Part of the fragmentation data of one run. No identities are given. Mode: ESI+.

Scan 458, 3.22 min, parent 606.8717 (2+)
TRACE:
111.045, 134.090
MINOR:
73.029, 87.045, 177.112, 589.844
MAJOR:
133.086
DOMINANT:
89.060, 598.359, 606.872

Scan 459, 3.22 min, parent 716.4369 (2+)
TRACE:
73.029, 95.050, 111.045
MINOR:
87.045, 177.112, 699.410
MAJOR:
133.086
DOMINANT:
89.060, 707.922, 716.435

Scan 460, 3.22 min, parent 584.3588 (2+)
TRACE:
73.029, 95.050
MINOR:
87.045, 111.045, 177.113
MAJOR:
89.060, 133.086, 567.331
DOMINANT:
575.843, 584.357

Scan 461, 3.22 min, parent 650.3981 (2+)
TRACE:
73.029, 95.050, 111.045
MINOR:
87.045, 177.112, 633.369
MAJOR:
133.086
DOMINANT:
89.060, 641.883, 650.396

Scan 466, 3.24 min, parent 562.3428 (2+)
TRACE:
73.029, 155.071
MINOR:
87.045, 111.044, 177.112
MAJOR:
133.086, 545.317
DOMINANT:
89.060, 553.831, 562.343

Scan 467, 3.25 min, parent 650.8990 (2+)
TRACE:
73.029, 111.044, 134.089
MINOR:
87.045, 177.112, 633.872
MAJOR:
133.086
DOMINANT:
89.060, 642.385, 650.898

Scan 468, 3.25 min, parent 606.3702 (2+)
TRACE:
95.050
MINOR:
73.029, 87.045, 111.044, 177.112, 589.342
MAJOR:
133.086
DOMINANT:
89.060, 597.856, 606.370

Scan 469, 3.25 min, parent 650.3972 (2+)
TRACE:
73.029, 95.050, 111.045
MINOR:
87.045, 177.112, 633.368
MAJOR:
133.086
DOMINANT:
89.060, 641.883, 650.396

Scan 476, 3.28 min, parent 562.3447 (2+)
TRACE:
95.050, 111.045, 155.070
MINOR:
87.045, 177.112
MAJOR:
89.060, 133.086, 545.317
DOMINANT:
553.830, 562.343

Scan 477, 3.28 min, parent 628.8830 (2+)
TRACE:
73.029, 95.050
MINOR:
87.045, 111.045, 177.112, 611.858
MAJOR:
133.086
DOMINANT:
89.060, 620.371, 628.884

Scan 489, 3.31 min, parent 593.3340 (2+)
MINOR:
136.076, 225.138, 269.128, 468.249
MAJOR:
180.102, 211.123, 303.170, 343.165
DOMINANT:
344.173, 593.333

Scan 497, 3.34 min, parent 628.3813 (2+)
MINOR:
73.029, 87.045, 95.050, 111.044, 177.112, 611.356
MAJOR:
133.086
DOMINANT:
89.060, 619.870, 628.383

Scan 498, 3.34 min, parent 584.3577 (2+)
TRACE:
73.029, 95.050, 111.044
MINOR:
87.045, 177.112, 567.329
MAJOR:
89.060, 133.086
DOMINANT:
575.843, 584.357

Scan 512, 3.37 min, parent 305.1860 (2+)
TRACE:
106.066, 107.073, 138.091, 162.091, 305.183
MINOR:
120.081, 121.089
DOMINANT:
180.102

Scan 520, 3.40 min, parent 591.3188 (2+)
TRACE:
196.100
MINOR:
210.115, 211.123, 224.131, 225.139, 239.154, 466.234
MAJOR:
136.076
DOMINANT:
343.166, 591.318

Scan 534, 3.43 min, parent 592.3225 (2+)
MINOR:
136.076, 210.115, 211.122, 212.126, 224.130, 225.137, 467.238
MAJOR:
343.165
DOMINANT:
344.168, 592.321

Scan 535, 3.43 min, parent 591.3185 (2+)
MINOR:
196.100, 210.115, 224.131, 225.139, 239.154, 466.234
MAJOR:
136.076, 211.123
DOMINANT:
343.165, 591.318

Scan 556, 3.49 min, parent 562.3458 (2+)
TRACE:
95.050, 111.044, 195.123
MINOR:
87.044, 177.112
MAJOR:
89.060, 133.086, 545.319
DOMINANT:
553.830, 562.343

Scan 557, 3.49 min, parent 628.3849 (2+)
TRACE:
73.029, 95.050, 111.044
MINOR:
87.045, 177.112, 611.357
MAJOR:
133.086
DOMINANT:
89.060, 619.869, 628.382

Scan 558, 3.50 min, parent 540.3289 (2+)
TRACE:
73.029
MINOR:
87.045, 111.045, 177.112, 300.314
MAJOR:
89.060, 133.086, 523.304, 540.330
DOMINANT:
531.817

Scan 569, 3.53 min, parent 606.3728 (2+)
TRACE:
73.029, 180.103
MINOR:
87.045, 111.044, 177.112
MAJOR:
89.060, 133.086, 589.342
DOMINANT:
597.856, 606.374

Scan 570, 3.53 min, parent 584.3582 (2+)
TRACE:
73.029, 111.045, 239.149
MINOR:
87.045, 177.113
MAJOR:
89.060, 133.086, 567.330
DOMINANT:
575.844, 584.358

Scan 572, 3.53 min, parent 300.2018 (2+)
TRACE:
195.124, 239.149, 300.202
MINOR:
177.112
MAJOR:
89.060, 133.086
DOMINANT:
283.175

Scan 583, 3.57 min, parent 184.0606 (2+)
TRACE:
82.066, 92.050, 110.060, 120.045, 124.076, 138.055
MINOR:
65.039
MAJOR:
148.039, 184.061
DOMINANT:
166.050

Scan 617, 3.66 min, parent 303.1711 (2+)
TRACE:
79.055, 96.081, 138.091
MINOR:
120.081, 121.089, 124.076, 243.150, 249.184
MAJOR:
303.170
DOMINANT:
180.102

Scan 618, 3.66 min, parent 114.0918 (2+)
TRACE:
55.055, 68.050, 72.081, 96.081, 97.065
MINOR:
69.071, 79.055
DOMINANT:
114.092

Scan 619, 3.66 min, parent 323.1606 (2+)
MINOR:
79.055, 81.058, 96.081, 108.081, 168.102, 323.158
MAJOR:
124.076, 136.076, 164.071
DOMINANT:
182.081

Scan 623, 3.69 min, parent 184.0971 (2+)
TRACE:
92.050, 110.061, 120.045, 138.055
MINOR:
65.039, 124.076, 138.091
MAJOR:
148.039, 184.097
DOMINANT:
166.050

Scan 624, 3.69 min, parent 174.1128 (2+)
MINOR:
118.086, 132.102, 174.113
MAJOR:
57.071, 72.082, 85.066, 86.097, 128.107
DOMINANT:
90.056, 156.102

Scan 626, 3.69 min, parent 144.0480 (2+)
TRACE:
65.039, 72.004, 72.045, 99.027, 112.022, 114.038, 127.076
MINOR:
126.037
MAJOR:
113.030
DOMINANT:
144.048

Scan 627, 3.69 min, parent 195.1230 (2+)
TRACE:
78.790, 86.370, 93.071, 135.117, 151.097, 177.112
MINOR:
107.071, 195.122
MAJOR:
133.086
DOMINANT:
89.060

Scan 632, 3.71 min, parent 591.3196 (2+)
MINOR:
196.099, 210.115, 211.123, 224.131, 225.139, 239.154, 466.234
MAJOR:
136.076
DOMINANT:
343.166, 591.318

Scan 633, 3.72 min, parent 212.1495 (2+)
TRACE:
177.112
MINOR:
90.092, 123.011, 151.097, 194.117
MAJOR:
58.066, 72.082, 133.086
DOMINANT:
89.060, 195.123

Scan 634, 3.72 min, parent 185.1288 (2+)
MINOR:
70.066, 83.086, 121.065, 129.102
MAJOR:
55.055, 115.087, 149.043, 167.054
DOMINANT:
126.092, 185.129

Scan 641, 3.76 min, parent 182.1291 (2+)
TRACE:
68.050, 71.050, 83.061, 91.055
MAJOR:
112.087, 136.076, 164.071, 164.119
DOMINANT:
95.061, 182.129

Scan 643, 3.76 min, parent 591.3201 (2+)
TRACE:
196.100
MINOR:
210.115, 211.123, 224.131, 225.139, 239.154, 466.234
MAJOR:
136.076
DOMINANT:
343.166, 591.318

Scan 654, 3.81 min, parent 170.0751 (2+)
TRACE:
54.035, 55.043, 77.825, 77.904, 78.027
MINOR:
81.045, 82.053, 122.072
MAJOR:
123.079
DOMINANT:
170.075

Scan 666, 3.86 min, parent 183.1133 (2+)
MINOR:
95.061, 96.064, 96.081, 137.060, 138.091, 165.074, 165.122
DOMINANT:
124.076, 166.086, 183.113

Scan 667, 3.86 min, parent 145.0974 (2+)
TRACE:
77.810, 81.328, 93.434, 121.967, 128.108
MINOR:
70.066, 127.041, 145.099
MAJOR:
114.033
DOMINANT:
88.076

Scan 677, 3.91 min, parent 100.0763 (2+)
TRACE:
55.055, 70.066, 72.082, 82.066
MINOR:
56.050
DOMINANT:
100.076

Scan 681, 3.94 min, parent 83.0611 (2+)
TRACE:
66.535, 72.193, 75.304, 75.318, 75.363, 78.609, 78.615, 78.624, 85.921
DOMINANT:
83.061

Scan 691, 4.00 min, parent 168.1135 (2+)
TRACE:
68.050, 83.061, 133.086
MINOR:
109.076
MAJOR:
89.060, 112.087, 150.103, 151.097
DOMINANT:
95.061, 168.114

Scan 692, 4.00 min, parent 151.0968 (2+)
TRACE:
78.050, 78.066, 78.081, 85.335, 91.055, 107.050, 107.071
MINOR:
93.071, 151.097
DOMINANT:
89.060

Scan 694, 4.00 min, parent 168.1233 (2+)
TRACE:
83.061, 108.081, 109.077, 133.086
MINOR:
68.050
MAJOR:
89.060, 112.087, 150.103, 151.097
DOMINANT:
95.061

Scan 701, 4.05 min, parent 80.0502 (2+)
TRACE:
53.039
DOMINANT:
80.050

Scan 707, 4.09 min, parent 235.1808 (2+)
TRACE:
58.066, 145.076, 173.072, 189.102
MINOR:
118.066, 147.092, 191.082, 217.098
MAJOR:
235.181
DOMINANT:
86.097

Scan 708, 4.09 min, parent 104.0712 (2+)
DOMINANT:
78.411, 78.444, 81.931, 85.700, 85.776, 86.061, 91.176, 96.228, 104.071, 107.883

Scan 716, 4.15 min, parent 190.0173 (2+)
TRACE:
78.579, 96.045, 149.023, 172.097, 173.081
MINOR:
53.039, 80.050, 108.045
MAJOR:
172.006
DOMINANT:
190.017

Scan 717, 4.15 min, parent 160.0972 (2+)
MINOR:
58.066, 72.045, 100.076, 114.092, 118.087, 160.097
MAJOR:
71.050, 72.082, 142.086
DOMINANT:
90.056

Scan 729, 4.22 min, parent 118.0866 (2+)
TRACE:
72.268, 75.391, 78.706, 107.877, 128.669
MINOR:
72.081, 118.087
MAJOR:
76.076, 100.076
DOMINANT:
58.066

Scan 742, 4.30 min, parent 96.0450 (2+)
TRACE:
68.050, 79.165, 79.184, 79.201, 82.722
DOMINANT:
96.045

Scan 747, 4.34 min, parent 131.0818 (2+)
TRACE:
70.030, 77.944, 78.455, 114.056, 121.786
MINOR:
70.066, 131.082
DOMINANT:
88.076

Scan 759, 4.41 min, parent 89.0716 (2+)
MINOR:
72.082, 89.072
DOMINANT:
72.045

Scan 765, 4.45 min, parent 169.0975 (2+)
TRACE:
105.045
MINOR:
81.071, 95.061, 113.091, 121.076, 151.107
MAJOR:
96.064, 133.076, 151.087
DOMINANT:
169.097

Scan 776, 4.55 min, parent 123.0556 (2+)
TRACE:
53.040, 75.814, 78.034, 79.117, 82.673, 82.701, 106.029
MINOR:
96.045
MAJOR:
80.050
DOMINANT:
123.056

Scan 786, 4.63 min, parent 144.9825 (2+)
TRACE:
82.229, 85.983, 86.053, 86.061, 90.030, 107.873, 153.425
MINOR:
144.982
MAJOR:
62.930
DOMINANT:
121.966

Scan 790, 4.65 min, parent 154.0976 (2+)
TRACE:
68.050, 83.061, 126.092
MAJOR:
112.087, 136.087
DOMINANT:
95.061, 154.098

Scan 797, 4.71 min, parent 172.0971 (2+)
MINOR:
84.081, 98.097, 113.060, 154.069
MAJOR:
88.076, 130.086, 131.081, 154.086
DOMINANT:
126.092, 172.097

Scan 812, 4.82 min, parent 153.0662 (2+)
TRACE:
69.034, 80.050, 82.066, 96.045, 108.045, 122.024, 136.039
MINOR:
110.061, 126.055
DOMINANT:
153.066

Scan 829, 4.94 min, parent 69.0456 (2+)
DOMINANT:
69.046

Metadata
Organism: Homo sapiens
Acquired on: Thermo Q Exactive HF hybrid Orbitrap
This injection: material: feces; clinical group: not peanut allergic (tolerant); allergic infant: Tolerant 8 yrs; chromatography: HILIC; SeQuant ZIC-pHILIC (150 x 2.1 mm,5um)
Project: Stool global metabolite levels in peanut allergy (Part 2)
